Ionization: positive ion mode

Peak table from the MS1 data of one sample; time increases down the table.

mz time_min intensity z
612.802 0.72 5.0e1 -
747.763 0.72 4.9e1 -
698.778 0.72 4.7e1 -
129.981 0.72 4.6e1 -
840.728 0.72 4.6e1 -
637.800 0.72 4.6e1 -
691.780 0.72 4.6e1 -
883.719 0.72 4.5e1 -
130.019 0.72 4.4e1 -
826.742 0.72 4.3e1 -
332.887 0.72 4.3e1 -
797.742 0.72 4.2e1 -
100.029 0.72 4.2e1 -
753.761 0.72 4.1e1 -
668.788 0.72 4.0e1 -
866.738 0.72 3.8e1 -
711.273 0.72 3.7e1 -
577.815 0.72 3.6e1 -
547.818 0.72 3.5e1 -
215.920 0.73 1.0e2 -
690.790 0.73 9.2e1 -
660.803 0.73 8.5e1 -
559.842 0.73 8.4e1 -
428.892 0.73 8.3e1 -
705.770 0.73 7.5e1 -
645.802 0.73 7.0e1 -
673.808 0.73 6.5e1 -
818.744 0.73 6.2e1 -
632.800 0.73 6.2e1 -
597.801 0.73 6.1e1 -
532.830 0.73 6.1e1 -
726.752 0.73 6.0e1 -
170.065 0.73 5.7e1 -
711.776 0.73 5.5e1 -
773.758 0.73 5.5e1 -
232.921 0.73 5.4e1 -
742.759 0.73 5.2e1 -
681.786 0.73 5.2e1 -
413.864 0.73 5.2e1 -
745.765 0.73 5.1e1 -
663.788 0.73 4.8e1 -
727.750 0.73 4.7e1 -
733.756 0.73 4.6e1 -
736.755 0.73 4.6e1 -
728.757 0.73 4.4e1 -
502.844 0.73 4.3e1 -
799.745 0.73 4.2e1 -
846.730 0.73 4.1e1 -
634.798 0.73 4.1e1 -
808.741 0.73 3.9e1 -
156.013 0.73 3.7e1 -
689.789 0.74 9.6e1 -
560.824 0.74 9.6e1 -
562.814 0.74 9.5e1 -
734.744 0.74 8.7e1 -
448.830 0.74 8.5e1 -
659.811 0.74 8.2e1 -
418.870 0.74 8.1e1 -
706.774 0.74 7.5e1 1
348.862 0.74 7.1e1 -
202.931 0.74 6.8e1 -
788.751 0.74 6.8e1 1
126.991 0.74 6.4e1 -
145.017 0.74 6.3e1 -
775.762 0.74 6.2e1 -
697.776 0.74 6.1e1 -
382.920 0.74 5.9e1 -
819.738 0.74 5.4e1 -
898.721 0.74 5.2e1 -
300.897 0.74 4.8e1 -
769.745 0.74 4.8e1 -
152.035 0.74 4.7e1 -
761.758 0.74 4.7e1 -
850.725 0.74 4.5e1 -
609.802 0.74 4.3e1 -
827.722 0.74 4.3e1 -
779.745 0.74 4.3e1 -
238.882 0.74 4.3e1 -
153.036 0.74 4.2e1 -
836.718 0.74 4.2e1 -
869.738 0.74 4.1e1 -
578.800 0.74 7.5e1 -
596.799 0.74 6.8e1 -
739.764 0.74 4.6e1 -
764.754 0.74 4.1e1 -
700.766 0.74 3.5e1 -
921.697 0.74 3.4e1 -
1036.497 0.79 9.9e1 -
1102.465 0.79 9.7e1 -
1066.491 0.79 9.5e1 -
1172.425 0.79 8.6e1 -
1436.312 0.79 8.1e1 -
1274.387 0.79 7.8e1 -
1154.446 0.79 7.6e1 -
1424.326 0.79 7.5e1 -
1320.367 0.79 7.3e1 -
982.517 0.80 9.8e1 -
1206.423 0.80 9.7e1 -
1080.488 0.80 9.4e1 -
950.532 0.80 9.3e1 -
